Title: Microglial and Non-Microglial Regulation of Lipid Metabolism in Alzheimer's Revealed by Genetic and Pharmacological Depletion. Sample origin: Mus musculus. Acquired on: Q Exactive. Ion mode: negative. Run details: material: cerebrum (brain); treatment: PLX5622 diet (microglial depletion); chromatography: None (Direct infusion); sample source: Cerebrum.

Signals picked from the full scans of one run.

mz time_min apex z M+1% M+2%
797.531 2.50 5.6e4 - - -
975.919 2.50 5.5e4 1 29 -
807.498 2.50 5.5e4 - - -
673.392 2.50 5.5e4 - - -
650.401 2.50 5.4e4 - - -
723.476 2.50 5.4e4 2 86 -
721.500 2.50 4.8e4 - - -
617.355 2.50 4.8e4 1 38 -
842.588 2.50 4.6e4 3 126 -
771.392 2.50 4.6e4 - - -
592.456 2.50 4.5e4 1 52 -
808.547 2.50 4.4e4 1 43 -
784.484 2.50 4.2e4 1 57 -
764.521 2.50 4.2e4 - - -
558.953 2.50 4.1e4 - - -
815.562 2.50 4.1e4 - - -
863.606 2.50 4.0e4 - - -
742.536 2.50 4.0e4 - - -
892.615 2.50 3.9e4 - - -
557.334 2.50 3.7e4 - - -
713.993 2.50 3.6e4 - - -
787.852 2.50 3.6e4 - - -
974.785 2.50 3.5e4 - - -
861.546 2.50 3.5e4 - - -
855.499 2.50 3.4e4 1 76 -
833.551 2.50 3.4e4 - - -
643.381 2.50 3.3e4 - - -
754.440 2.50 3.2e4 - - -
560.452 2.50 3.1e4 - - -
564.534 2.50 3.1e4 - - -
568.537 2.50 3.1e4 - - -
581.513 2.50 3.0e4 - - -
887.608 2.50 3.0e4 - - -
585.486 2.50 2.9e4 1 49 -
611.094 2.50 2.9e4 - - -
819.516 2.50 2.9e4 - - -
587.502 2.50 2.8e4 - - -
651.133 2.50 2.8e4 - - -
726.943 2.50 2.8e4 - - -
803.560 2.50 2.7e4 - - -
960.932 2.50 2.7e4 - - -
703.403 2.50 2.6e4 - - -
784.511 2.50 2.6e4 - - -
557.455 2.50 2.6e4 - - -
866.588 2.50 2.4e4 - - -
621.450 2.50 2.4e4 - - -
841.926 2.50 2.4e4 - - -
580.961 2.50 2.4e4 - - -
723.513 2.50 2.3e4 - - -
850.521 2.50 2.3e4 - - -
624.951 2.50 2.3e4 - - -
728.558 2.50 2.3e4 1 62 -
796.986 2.50 2.3e4 - - -
600.510 2.50 2.2e4 - - -
808.568 2.50 2.2e4 - - -
559.471 2.50 2.2e4 - - -
907.531 2.50 2.2e4 - - -
728.511 2.50 2.1e4 - - -
917.486 2.50 2.1e4 - - -
994.940 2.50 2.1e4 - - -
721.962 2.50 2.1e4 2 120 -
758.468 2.50 2.0e4 - - -
767.935 2.50 2.0e4 - - -
724.940 2.50 1.9e4 - - -
631.371 2.50 1.9e4 - - -
679.358 2.50 1.9e4 - - -
785.551 2.50 1.9e4 - - -
752.006 2.50 1.9e4 - - -
759.433 2.50 1.9e4 - - -
696.466 2.50 1.8e4 - - -
777.561 2.50 1.8e4 - - -
822.539 2.50 1.7e4 - - -
871.531 2.50 1.7e4 - - -
992.417 2.50 1.7e4 - - -
587.319 2.50 1.7e4 - - -
804.573 2.50 1.6e4 - - -
817.500 2.50 1.6e4 - - -
611.560 2.50 1.6e4 - - -
645.386 2.50 1.6e4 - - -
934.940 2.50 1.5e4 - - -
995.126 2.50 1.5e4 - - -
789.475 2.50 1.5e4 - - -
563.502 2.50 1.5e4 - - -
796.512 2.50 1.5e4 - - -
567.948 2.51 3.5e4 - - -
941.918 2.51 3.0e4 2 61 -
641.946 2.51 2.7e4 - - -
768.528 2.51 2.2e4 - - -
639.460 2.51 2.1e4 - - -
774.935 2.51 1.9e4 - - -
913.528 2.51 1.6e4 - - -
591.949 2.52 2.8e4 - - -
959.923 2.53 1.8e4 - - -
747.477 2.56 9.1e4 - - -
724.483 2.56 8.4e4 - - -
875.926 2.56 7.9e4 - - -
625.942 2.56 7.9e4 - - -
735.476 2.56 7.2e4 - - -
958.919 2.56 7.1e4 - - -
760.986 2.56 6.1e4 - - -
723.476 2.56 6.0e4 - - -
975.919 2.56 6.0e4 - - -
663.422 2.56 5.7e4 - - -
728.009 2.56 5.4e4 - - -
725.993 2.56 5.3e4 - - -
626.949 2.56 5.3e4 - - -
739.505 2.56 5.2e4 - - -
804.515 2.56 4.4e4 - - -
991.914 2.56 4.4e4 - - -
921.847 2.56 4.3e4 - - -
581.513 2.56 4.2e4 - - -
557.334 2.56 4.0e4 - - -
734.469 2.56 4.0e4 - - -
676.441 2.56 3.5e4 - - -
882.847 2.56 3.5e4 - - -
974.917 2.56 3.4e4 - - -
859.427 2.56 3.2e4 - - -
888.479 2.56 3.1e4 - - -
584.949 2.56 3.0e4 - - -
611.094 2.56 3.0e4 - - -
758.496 2.56 3.0e4 - - -
623.466 2.56 2.9e4 - - -
593.448 2.56 2.7e4 - - -
683.499 2.56 2.7e4 - - -
593.492 2.56 2.7e4 - - -
557.455 2.56 2.5e4 - - -
856.928 2.56 2.5e4 - - -
750.934 2.56 2.3e4 - - -
651.405 2.56 2.3e4 - - -
890.930 2.56 2.3e4 - - -
580.962 2.56 2.2e4 - - -
555.440 2.56 2.0e4 - - -
625.446 2.56 1.7e4 - - -
611.560 2.56 1.7e4 - - -
598.359 2.56 1.6e4 - - -
721.861 2.56 1.6e4 - - -
592.456 2.58 5.3e4 - - -
660.446 2.58 2.2e4 - - -
992.921 2.59 1.1e5 1 14 -
718.464 2.59 1.1e5 1 40 -
742.937 2.59 1.1e5 - - -
909.547 2.59 1.1e5 - - -
906.632 2.59 1.1e5 1 65 -
806.495 2.59 1.0e5 1 50 -
573.328 2.59 9.9e4 - - -
732.479 2.59 9.2e4 1 49 -
814.558 2.59 9.2e4 1 46 -
720.857 2.59 9.2e4 - - -
750.542 2.59 9.1e4 1 53 -
827.455 2.59 8.9e4 1 46 -
808.511 2.59 8.9e4 1 61 -
792.934 2.59 8.7e4 - - -
726.542 2.59 8.3e4 1 47 -
797.531 2.59 8.1e4 1 49 -
775.933 2.59 8.1e4 1 27 -
973.781 2.59 8.0e4 1 78 -
756.380 2.59 7.9e4 1 40 -
773.530 2.59 7.8e4 - - -
820.511 2.59 7.7e4 1 33 -
735.978 2.59 7.6e4 2 112 -
567.533 2.59 7.6e4 1 42 -
699.494 2.59 7.6e4 1 38 -
832.547 2.59 7.2e4 - - -
842.588 2.59 7.0e4 3 87 -
673.392 2.59 6.9e4 - - -
772.484 2.59 6.8e4 2 73 -
982.840 2.59 6.8e4 - - -
772.526 2.59 6.8e4 - - -
887.476 2.59 6.6e4 - - -
617.355 2.59 6.6e4 1 21 -
858.925 2.59 6.5e4 - - -
908.922 2.59 6.4e4 - - -
769.500 2.59 6.4e4 1 56 -
771.392 2.59 6.2e4 1 29 -
794.544 2.59 6.2e4 1 64 41
886.603 2.59 6.2e4 1 65 -
862.604 2.59 6.1e4 - - -
659.548 2.59 6.1e4 1 33 -
650.401 2.59 6.1e4 - - -
941.802 2.59 6.1e4 1 61 -
892.927 2.59 5.9e4 - - -
564.534 2.59 5.9e4 - - -
938.830 2.59 5.7e4 - - -
565.518 2.59 5.4e4 - - -
925.923 2.59 5.4e4 - - -
759.938 2.59 5.3e4 1 36 -
575.945 2.59 5.0e4 - - -
741.382 2.59 4.9e4 1 48 -
948.838 2.59 4.9e4 - - -
742.537 2.59 4.8e4 1 46 -
764.522 2.59 4.8e4 1 52 -
684.539 2.59 4.7e4 - - -
632.328 2.59 4.7e4 1 37 -
607.471 2.59 4.6e4 - - -
587.344 2.59 4.5e4 - - -
942.924 2.59 4.5e4 - - -
860.589 2.59 4.5e4 - - -
722.512 2.59 4.3e4 - - -
802.557 2.59 4.3e4 - - -
784.547 2.59 4.3e4 - - -
861.547 2.59 4.3e4 1 72 -
943.538 2.59 4.3e4 - - -
665.438 2.59 4.2e4 - - -
688.390 2.59 4.1e4 1 40 -
600.510 2.59 4.1e4 - - -
854.495 2.59 4.0e4 - - -
709.368 2.59 4.0e4 - - -
583.471 2.59 4.0e4 1 51 -
782.495 2.59 3.9e4 - - -
808.568 2.59 3.8e4 - - -
754.440 2.59 3.7e4 - - -
941.918 2.59 3.7e4 - - -
703.403 2.59 3.6e4 - - -
720.516 2.59 3.5e4 - - -
844.605 2.59 3.5e4 - - -
876.621 2.59 3.4e4 - - -
721.335 2.59 3.4e4 - - -
807.548 2.59 3.4e4 - - -
907.531 2.59 3.3e4 - - -
891.922 2.59 3.3e4 - - -
960.933 2.59 3.3e4 - - -
841.499 2.59 3.2e4 - - -
716.521 2.59 3.0e4 - - -
784.484 2.59 2.9e4 - - -
651.133 2.59 2.9e4 - - -
700.525 2.59 2.9e4 - - -
794.567 2.59 2.8e4 - - -
712.483 2.59 2.8e4 - - -
728.511 2.59 2.8e4 - - -
830.532 2.59 2.8e4 - - -
804.574 2.59 2.8e4 - - -
994.941 2.59 2.7e4 - - -
685.515 2.59 2.7e4 - - -
852.572 2.59 2.7e4 - - -
586.493 2.59 2.6e4 - - -
818.532 2.59 2.6e4 - - -
821.854 2.59 2.6e4 - - -
601.360 2.59 2.6e4 - - -
722.451 2.59 2.6e4 - - -
575.466 2.59 2.5e4 - - -
639.461 2.59 2.5e4 - - -
711.475 2.59 2.5e4 - - -
911.559 2.59 2.5e4 - - -
913.578 2.59 2.4e4 - - -
801.403 2.59 2.4e4 - - -
589.460 2.59 2.4e4 - - -
700.415 2.59 2.4e4 - - -
940.828 2.59 2.4e4 - - -
916.849 2.59 2.3e4 - - -
729.542 2.59 2.3e4 - - -
596.470 2.59 2.3e4 - - -
776.507 2.59 2.2e4 - - -
870.620 2.59 2.2e4 - - -
984.822 2.59 2.2e4 - - -
965.848 2.59 2.2e4 - - -
791.937 2.59 2.1e4 - - -
655.419 2.59 2.1e4 - - -
721.479 2.59 2.0e4 - - -
819.515 2.59 2.0e4 - - -
992.417 2.59 2.0e4 - - -
597.544 2.59 1.9e4 - - -
553.279 2.59 1.9e4 - - -
959.923 2.59 1.8e4 - - -
571.350 2.59 1.7e4 - - -
759.535 2.59 1.7e4 - - -
761.491 2.60 9.0e4 2 84 -
692.940 2.60 8.9e4 - - -
659.945 2.60 8.4e4 1 13 -
709.941 2.60 7.4e4 - - -
825.930 2.60 7.2e4 1 44 -
748.985 2.60 7.0e4 2 132 -
918.832 2.60 7.0e4 1 24 -
675.939 2.60 6.7e4 1 41 -
747.978 2.60 6.3e4 - - -
725.936 2.60 5.8e4 1 33 -
752.847 2.60 5.1e4 - - -
808.929 2.60 5.0e4 2 55 -
576.952 2.60 4.8e4 - - -
759.977 2.60 4.5e4 - - -
686.855 2.60 4.3e4 - - -
713.492 2.60 4.0e4 1 66 -
643.445 2.60 3.9e4 - - -
841.928 2.60 3.7e4 - - -
758.931 2.60 3.6e4 2 64 -
793.435 2.60 3.6e4 - - -
972.831 2.60 3.5e4 - - -
743.439 2.60 3.3e4 - - -
643.381 2.60 3.3e4 - - -
610.449 2.60 3.2e4 - - -
661.381 2.60 3.2e4 - - -
690.943 2.60 3.1e4 - - -
591.949 2.60 3.1e4 - - -
771.476 2.60 3.1e4 - - -
608.951 2.60 3.0e4 - - -
734.970 2.60 2.9e4 - - -
821.544 2.60 2.8e4 1 76 -
876.584 2.60 2.7e4 - - -
708.935 2.60 2.7e4 - - -
957.921 2.60 2.6e4 - - -
691.943 2.60 2.5e4 - - -
626.444 2.60 2.4e4 - - -
578.273 2.60 2.4e4 - - -
717.938 2.60 2.3e4 - - -
788.972 2.60 2.3e4 - - -
634.946 2.60 2.0e4 - - -
979.130 2.60 2.0e4 - - -
942.420 2.60 1.9e4 - - -
726.499 2.61 5.5e4 - - -
860.939 2.61 3.3e4 - - -
805.519 2.61 3.1e4 - - -
843.592 2.61 2.8e4 - - -
795.515 2.61 2.4e4 - - -
934.941 2.61 2.3e4 - - -
730.545 2.61 2.0e4 - - -
893.429 2.61 1.9e4 - - -
658.948 2.61 1.9e4 - - -
724.986 2.63 6.1e4 - - -
751.503 2.63 4.7e4 - - -
759.476 2.63 3.7e4 - - -
723.978 2.63 3.6e4 - - -
784.986 2.63 3.6e4 - - -
855.499 2.63 3.5e4 - - -
587.502 2.63 3.0e4 - - -
585.487 2.63 2.7e4 - - -
647.463 2.63 2.7e4 - - -
762.999 2.63 2.6e4 - - -
944.822 2.63 2.5e4 - - -
843.432 2.63 2.4e4 - - -
850.521 2.63 2.2e4 - - -
771.978 2.63 2.1e4 - - -
746.970 2.63 1.8e4 - - -
575.955 2.63 1.7e4 - - -
800.931 2.63 1.5e4 - - -
832.511 2.67 1.0e5 - - -
747.515 2.67 9.4e4 - - -
882.526 2.67 8.6e4 - - -
766.537 2.67 7.2e4 - - -
865.499 2.67 5.0e4 - - -
723.494 2.67 4.5e4 - - -
972.832 2.70 2.6e4 - - -
560.453 2.70 2.5e4 - - -
708.935 2.70 2.0e4 - - -
761.491 2.71 1.1e5 2 94 -
559.951 2.71 1.1e5 - - -
609.948 2.71 1.1e5 - - -
878.495 2.71 1.1e5 1 68 20
774.543 2.71 1.1e5 1 51 -
746.510 2.71 1.0e5 - - -
735.476 2.71 1.0e5 2 91 -
909.547 2.71 9.9e4 1 54 -
865.499 2.71 9.9e4 1 57 -
824.543 2.71 9.6e4 1 35 -
724.483 2.71 9.3e4 2 107 -
725.936 2.71 9.3e4 1 37 -
881.516 2.71 9.2e4 - - -
863.562 2.71 9.1e4 1 43 -
904.616 2.71 9.0e4 1 56 -
659.945 2.71 8.9e4 - - -
825.930 2.71 8.8e4 - - -
806.495 2.71 8.7e4 - - -
723.494 2.71 8.6e4 1 44 100
792.934 2.71 8.4e4 - - -
878.600 2.71 8.3e4 1 65 -
748.986 2.71 8.2e4 - - -
808.511 2.71 8.1e4 1 54 -
816.574 2.71 8.0e4 1 67 -
747.477 2.71 8.0e4 2 87 -
775.933 2.71 7.7e4 - - -
625.942 2.71 7.6e4 1 50 -
857.466 2.71 7.4e4 1 57 -
760.485 2.71 7.4e4 2 76 -
908.922 2.71 7.2e4 1 19 -
906.632 2.71 7.0e4 1 70 18
576.952 2.71 6.8e4 - - -
675.939 2.71 6.7e4 - - -
875.926 2.71 6.7e4 1 30 -
713.492 2.71 6.6e4 - - -
756.380 2.71 6.5e4 1 48 -
567.533 2.71 6.5e4 - - -
814.559 2.71 6.4e4 1 44 -
958.919 2.71 6.3e4 - - -
772.484 2.71 5.9e4 2 119 -
827.455 2.71 5.8e4 - - -
709.941 2.71 5.8e4 - - -
699.494 2.71 5.8e4 - - -
773.530 2.71 5.6e4 - - -
858.925 2.71 5.6e4 1 26 -
892.928 2.71 5.6e4 - - -
732.479 2.71 5.6e4 1 46 54
663.422 2.71 5.3e4 1 49 -
758.932 2.71 5.2e4 - - -
808.928 2.71 5.2e4 - - -
695.476 2.71 5.0e4 - - -
750.542 2.71 4.9e4 1 66 -
718.464 2.71 4.9e4 - - -
650.401 2.71 4.8e4 - - -
723.978 2.71 4.8e4 - - -
862.605 2.71 4.7e4 1 66 -
794.545 2.71 4.7e4 - - -
820.510 2.71 4.6e4 1 45 -
